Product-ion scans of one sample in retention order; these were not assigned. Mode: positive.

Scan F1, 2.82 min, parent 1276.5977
++++ >50%: 1276.593
++ 5-20%: 215.136,220.030,241.070,298.134,344.177,351.211,457.274,471.124,472.185,584.261,644.007,785.387,812.478,881.446,926.412,927.406,1048.456,1052.104,1105.024,1106.032,1106.507,1145.572,1157.526,1169.516,1170.539,1253.584,1268.081

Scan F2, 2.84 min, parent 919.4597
++++ >50%: 919.459
++ 5-20%: 138.066,169.060,252.136,273.121,289.117,300.153,357.131,400.275,434.203,454.225,481.278,517.233,540.113,588.272,745.016,745.173,747.368,769.097,803.739,816.428,824.702,829.419,862.447,874.394,874.898,902.242,913.455

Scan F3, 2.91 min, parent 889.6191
++++ >50%: 889.621
+++ 20-50%: 840.612,886.015
++ 5-20%: 131.053,220.108,275.106,324.121,348.151,354.995,358.967,525.889,644.002,652.537,678.732,756.403,778.440,801.202,824.628,837.167,837.402,841.008,843.914,845.049,853.003,859.424,860.908,863.612,881.120

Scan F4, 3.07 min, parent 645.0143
++++ >50%: 354.030,365.046,431.307,433.936,441.184,464.169,468.272,470.279,487.267,585.235,622.964,645.012
+++ 20-50%: 177.112,191.140,298.863,448.324,450.064,464.786,465.303,518.162,522.894,524.092,524.797,532.208,577.051,582.013,641.497,643.494

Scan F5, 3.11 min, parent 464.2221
++++ >50%: 464.219
++ 5-20%: 288.164,297.123,299.127,380.091,404.195,412.277,441.089
+ <5%: 118.990,147.117,164.105,179.092,211.114,213.134,217.190,289.152,289.178,311.136,325.130,346.198,359.245,385.139,411.194,413.292,420.024,421.029,431.301,462.224

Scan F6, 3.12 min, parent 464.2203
++++ >50%: 464.218
+++ 20-50%: 297.123
++ 5-20%: 159.113,270.092,286.149,289.163,300.928,315.141,332.953,337.257,338.238,343.952,354.942,358.199,371.928,389.005,394.267,397.936,412.285,424.218,430.304,443.025,461.279
+ <5%: 281.188,336.088,376.206,388.052,431.297

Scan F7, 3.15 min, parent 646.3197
++++ >50%: 644.014
++ 5-20%: 83.020,348.918,355.116,388.893,407.212,448.271,451.945,467.748,475.177
+ <5%: 287.158,300.916,333.246,414.230,431.282,446.188,452.248,475.292,533.847,556.959,574.899

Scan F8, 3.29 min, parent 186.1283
++++ >50%: 163.112
+++ 20-50%: 181.123
++ 5-20%: 107.050,127.096,128.094,144.988,145.102,164.118,165.113,167.107

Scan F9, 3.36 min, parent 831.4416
++++ >50%: 343.204,831.432
+++ 20-50%: 175.116,215.137,774.400
++ 5-20%: 83.929,101.070,213.158,215.101,245.122,317.162,328.231,344.221,359.217,360.220,373.191,374.187,410.246,500.100,505.276,518.200,601.837,643.160,787.807,788.222,793.728,802.477,828.582

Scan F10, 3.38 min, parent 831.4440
++++ >50%: 343.209
+++ 20-50%: 187.144,215.146
++ 5-20%: 86.093,120.082,201.118,221.107,240.095,277.118,281.176,282.223,295.888,315.211,328.224,344.203,388.190,427.286,439.119,505.284,521.293,632.299,689.388,750.386,782.029,808.863,823.401,829.425,831.439

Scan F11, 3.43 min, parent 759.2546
++++ >50%: 519.153
+++ 20-50%: 235.064,253.074,520.160,537.164
++ 5-20%: 236.064,271.083,279.052,285.070,297.065,315.073,431.171,432.181,475.160,476.163,521.153,538.167
+ <5%: 163.042,209.084,254.076,298.065,449.187,477.149,501.140

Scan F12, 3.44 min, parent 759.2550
++++ >50%: 519.147
+++ 20-50%: 475.166,520.161,537.162,538.168
++ 5-20%: 161.030,235.059,236.064,253.073,271.083,279.054,285.078,297.065,431.172,676.717
+ <5%: 142.935,171.111,223.095,237.066,239.054,241.077,257.224,260.087,315.075,413.046,476.162,519.082,569.908

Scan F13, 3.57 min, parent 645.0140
++++ >50%: 147.997,255.106,369.204,390.371,413.300,448.241,451.257,454.244,454.285,466.252,466.295,468.977,471.283,483.093,498.861,570.757,574.985,576.978,607.285,614.268,615.246
+++ 20-50%: 138.842,201.118,243.107,538.118,564.798,586.147,623.250

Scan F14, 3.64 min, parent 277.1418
++++ >50%: 277.141
++ 5-20%: 167.103,201.045,234.960
+ <5%: 105.068,121.099,123.094,170.960,199.132,253.988,275.275

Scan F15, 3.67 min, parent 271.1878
++++ >50%: 271.188
++ 5-20%: 83.021,181.120,192.016,195.140,201.053,217.125,255.159,256.272

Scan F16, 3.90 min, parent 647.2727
++++ >50%: 644.006
+++ 20-50%: 645.019
++ 5-20%: 97.041,134.999,196.888,207.136,231.119,237.951,286.133,365.135,387.069,423.174,429.106,437.873,469.275,471.308,471.356,472.219,510.868,582.045,584.313,585.160,585.225,589.786,599.921,602.753,611.043,647.268

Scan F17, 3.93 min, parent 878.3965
++++ >50%: 308.124
+++ 20-50%: 309.128
++ 5-20%: 310.133,326.136,593.259,594.270
+ <5%: 860.852

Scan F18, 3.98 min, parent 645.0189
++++ >50%: 231.111,250.874,301.116,317.896,407.066,413.269,434.762,454.343,469.284,470.290,471.354,472.859,480.867,486.958,533.700,560.621,573.144,586.797,596.066,620.941,645.010
+++ 20-50%: 410.749,471.297,541.136,555.009,600.017,606.234

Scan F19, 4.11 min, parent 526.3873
++++ >50%: 526.390
++ 5-20%: 142.936,217.035,222.880,263.878,267.192,312.831,336.953,339.310,348.286,349.207,351.293,364.835,383.247,387.892,392.963,405.006,406.881,416.062,423.681,428.170,429.147,430.066,451.015,459.119,490.228,524.275,524.334

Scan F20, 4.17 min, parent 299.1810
++++ >50%: 299.182
++ 5-20%: 95.084,108.091,207.115,211.027,212.128,252.131,253.177,268.881,282.280
+ <5%: 151.109

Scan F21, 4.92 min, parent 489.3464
++++ >50%: 487.343
++ 5-20%: 132.987,175.145,220.142,229.158,259.167,271.167,274.940,279.231,284.176,297.251,313.209,315.193,316.235,353.242,376.190,377.285,404.357,416.757,432.355,437.341,445.229,464.277,471.356,473.368,474.274,487.171,487.297

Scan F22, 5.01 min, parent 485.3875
++++ >50%: 291.234,292.235
+++ 20-50%: 133.097,141.009,171.141,177.168,185.997,201.168,221.150,226.968,233.224,263.235,277.184,289.252,302.231,313.664,317.233,320.236,347.183,348.259,387.350,405.326,423.329,426.339,459.918,466.360,482.354,483.372

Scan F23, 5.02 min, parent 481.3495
++++ >50%: 481.352
++ 5-20%: 82.945,83.088,207.173,226.956,243.182,261.219,273.257,289.218,292.222,301.254,305.201,305.248,329.250,337.242,339.244,399.125,402.358,402.729,405.340,406.196,407.339,423.314,443.347,448.347,465.133,467.370,479.363

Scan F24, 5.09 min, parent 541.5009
++++ >50%: 541.504
+++ 20-50%: 539.376
++ 5-20%: 123.115,142.938,184.891,202.075,256.259,267.244,314.290,328.123,357.280,363.299,376.911,389.216,391.177,429.897,435.823,467.316,467.379,490.059,505.275,508.245,520.408,520.463,521.726,523.496,539.257,539.315

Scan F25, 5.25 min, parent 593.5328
++++ >50%: 575.523,593.534
+++ 20-50%: 576.523
++ 5-20%: 162.906,197.175,212.091,225.170,245.231,263.234,271.168,279.230,280.232,306.812,309.215,313.290,359.255,386.849,395.260,477.343,507.297,509.265,532.978,549.292,552.298,553.318,561.431,590.395,591.425

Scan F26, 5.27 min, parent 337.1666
++++ >50%: 337.167
+++ 20-50%: 185.006,189.003,225.043,335.147
++ 5-20%: 83.083,140.998,160.990,165.029,167.014,169.015,181.978,185.034,198.997,199.030,201.021,209.002,216.841,220.179,221.067,223.025,229.035,239.055,241.042,268.084,283.104,295.118,301.283

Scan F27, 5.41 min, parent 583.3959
++++ >50%: 565.381,583.397
+++ 20-50%: 566.385
++ 5-20%: 209.076,227.059,246.918,263.049,287.164,299.137,301.212,305.159,335.034,335.225,335.293,337.173,338.272,361.227,384.170,501.246,502.238,503.270,521.050,537.318,542.423,551.338,563.561,580.353,581.287

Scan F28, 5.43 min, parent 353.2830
++++ >50%: 101.041,331.307
+++ 20-50%: 75.027,93.038,96.014,111.061,111.110,117.078,131.091,147.082,152.993,182.204,189.004,197.030,200.027,201.019,203.016,213.012,239.080,245.085,295.220,295.270,315.288,328.178,329.291,332.295,333.294,351.123

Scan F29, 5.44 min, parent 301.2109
++++ >50%: 301.211
++ 5-20%: 258.247
+ <5%: 82.947,83.084,95.082,110.101,144.109,154.127,163.145,215.090,233.889,257.252,258.986,266.256,276.264,277.274,282.294,299.085,299.128

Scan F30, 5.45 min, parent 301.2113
++++ >50%: 301.208
++ 5-20%: 103.075,124.117,141.126,155.140,205.176,240.245,258.255,259.276,276.260
+ <5%: 241.272,257.241

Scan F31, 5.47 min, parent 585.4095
++++ >50%: 361.232,585.412
++ 5-20%: 327.232,362.235,583.250,583.384
+ <5%: 149.133,187.147,225.035,299.139,547.293,549.285,566.371,567.396,582.384

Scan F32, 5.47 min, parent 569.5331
++++ >50%: 569.538
++ 5-20%: 295.284,300.316,310.306,317.246,328.347,531.449,535.323,549.459,552.533,566.445,567.404
+ <5%: 139.074,176.099,178.169,201.166,229.027,281.166,283.277,311.314,318.249,389.333,411.223,420.312,433.197,460.320,551.513,567.337

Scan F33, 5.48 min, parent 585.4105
++++ >50%: 361.233,585.409
++ 5-20%: 362.234,583.254
+ <5%: 305.248,363.243

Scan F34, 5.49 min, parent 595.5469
++++ >50%: 595.546
++ 5-20%: 391.198,577.535,578.541
+ <5%: 117.037,195.068,231.057,280.235,299.262,314.192,325.255,328.148,347.251,353.284,393.184,393.357,402.333,435.341,533.320,547.541,551.322,557.448,558.456,559.336,577.839,593.250,593.379,593.468

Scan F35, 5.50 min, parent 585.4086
++++ >50%: 361.231,585.408
++ 5-20%: 299.133,362.234,567.404,583.256,583.395,583.444
+ <5%: 270.150,284.133,297.120,359.203,469.332,565.385

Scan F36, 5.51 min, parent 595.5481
++++ >50%: 595.548
++ 5-20%: 123.117,279.237,317.095,379.302,391.205,535.336,559.340,575.472,577.528,578.544,592.480
+ <5%: 83.083,164.919,167.039,173.127,210.129,221.009,245.147,373.198,392.202,407.339,410.340,447.658,464.865,535.293,557.449,593.408

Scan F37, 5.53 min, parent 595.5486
++++ >50%: 595.545
+++ 20-50%: 391.203,557.445
++ 5-20%: 93.069,119.084,123.110,137.132,151.112,171.137,191.909,235.056,249.255,280.232,295.237,307.178,312.308,317.740,335.144,387.181,539.443,558.474,563.252,575.240,577.545,578.545,578.884,593.429,593.511

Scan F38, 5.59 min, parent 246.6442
++++ >50%: 124.086
++ 5-20%: 125.088,153.136,177.059,215.879,222.865,237.099

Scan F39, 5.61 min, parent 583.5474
++++ >50%: 299.141,583.550
+++ 20-50%: 362.229
++ 5-20%: 121.062,137.060,139.039,168.050,201.164,249.176,312.761,315.230,336.222,337.176,352.223,357.201,361.235,381.298,418.263,451.200,452.757,502.363,508.223,530.426,544.199,545.488,547.385,551.424,569.244

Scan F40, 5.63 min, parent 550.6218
++++ >50%: 80.951,127.107,161.093,219.208,265.128,297.160,324.248,389.338,445.916,529.325,529.366,529.423,547.391,548.395
+++ 20-50%: 181.123,222.869,250.183,265.216,286.247,309.101,349.224,354.928,381.301,397.185,450.358,494.306,547.441,548.630

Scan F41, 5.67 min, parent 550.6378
++++ >50%: 307.124,415.353,492.323,547.374,548.420
+++ 20-50%: 80.951,170.991,183.029,204.871,227.017,235.750,264.264,265.178,282.277,295.116,303.209,309.120,311.149,339.150,348.298,405.294,458.247,491.438,493.272,499.240,508.081,516.451,530.423

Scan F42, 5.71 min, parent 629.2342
++++ >50%: 331.101
+++ 20-50%: 343.104,355.070,629.241
++ 5-20%: 137.008,171.991,247.837,299.110,304.166,311.205,332.110,356.064,357.065,360.033,365.196,371.103,372.093,372.763,374.098,403.279,428.989,442.041,445.114,449.121,495.345,547.206,563.371,573.445

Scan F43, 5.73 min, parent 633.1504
++++ >50%: 633.151
++ 5-20%: 223.068,331.106,332.110,357.059,358.073,630.243
+ <5%: 178.095,203.023,213.044,218.970,301.059,339.253,341.010,356.011,373.058,373.105,377.065,381.311,383.051,433.068,451.131,467.149,471.860,572.264,594.421,613.438,631.499

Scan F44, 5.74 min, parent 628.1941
++++ >50%: 223.057,331.104,355.071,371.100
+++ 20-50%: 297.078,299.068,343.103,356.076,357.064,373.104
++ 5-20%: 224.064,225.044,267.005,268.989,281.050,285.009,300.066,329.266,360.025,372.110,406.339,429.090,433.415,446.165,489.200,565.102,625.376,626.412

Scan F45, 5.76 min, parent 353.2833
++++ >50%: 353.283
++ 5-20%: 83.006,113.073,117.076,166.979,279.112,313.289,331.300
+ <5%: 79.019,95.015,111.119,114.076,273.139,285.011,330.115,345.807

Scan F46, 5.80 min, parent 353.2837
++++ >50%: 353.285
++ 5-20%: 127.096,272.873,331.297,349.311
+ <5%: 99.066,145.101,171.178,231.146,279.114,313.292,351.248

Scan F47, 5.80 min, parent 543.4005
++++ >50%: 543.403
+++ 20-50%: 261.145
+ <5%: 121.100,139.039,195.102,247.172,255.230,256.260,262.150,265.180,269.929,284.261,311.286,319.233,321.246,325.215,337.164,341.310,395.005,429.200,437.026,457.183,476.205,480.952,540.417,540.541,541.384,541.529

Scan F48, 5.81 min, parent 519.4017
++++ >50%: 239.161,519.403
+++ 20-50%: 303.229
++ 5-20%: 240.166
+ <5%: 321.249,503.411

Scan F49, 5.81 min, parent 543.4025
++++ >50%: 543.402
++ 5-20%: 261.141
+ <5%: 123.117,198.976,241.172,245.147,262.143,265.174,266.184,313.004,319.222,321.252,323.235,339.198,340.141,461.431,469.706,504.992,507.329,523.411,525.490,540.388,540.529,541.227,541.315,541.346,541.393,541.529

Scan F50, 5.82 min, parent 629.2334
++++ >50%: 331.101
+++ 20-50%: 332.104,344.101,629.241
++ 5-20%: 134.880,167.037,195.108,225.878,240.073,255.161,309.138,333.117,343.064,343.097,344.136,344.177,373.110,391.298,408.292,429.163,483.373,591.026,616.451,624.039,626.436,627.297,627.412,627.475

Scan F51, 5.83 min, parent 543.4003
++++ >50%: 543.402
+ <5%: 114.064,176.010,199.171,227.159,246.155,259.191,260.201,261.140,265.178,268.972,278.059,279.241,283.271,311.292,384.747,412.231,427.236,465.222,471.374,476.284,485.717,498.043,499.282,527.454,540.534,541.371,541.545

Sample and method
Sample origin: Homo sapiens
Instrument: maXis
Preparation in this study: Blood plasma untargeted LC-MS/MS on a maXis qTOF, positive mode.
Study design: Human blood plasma was collected over time after a dose of probe drugs (omeprazole, dextromethorphan, caffeine, midazolam) before and after antibiotic treatment to test how the gut microbiome affects drug metabolism. The data also serve to test ion identity networking.
Sample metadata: material: blood plasma; treatment: probe drugs (omeprazole, dextromethorphan, caffeine, midazolam); time: 060 min after dosing; clinical group: after antibiotics; method: LC-MS/MS positive mode maXis
Dataset: INN - Drug Metabolism Blood
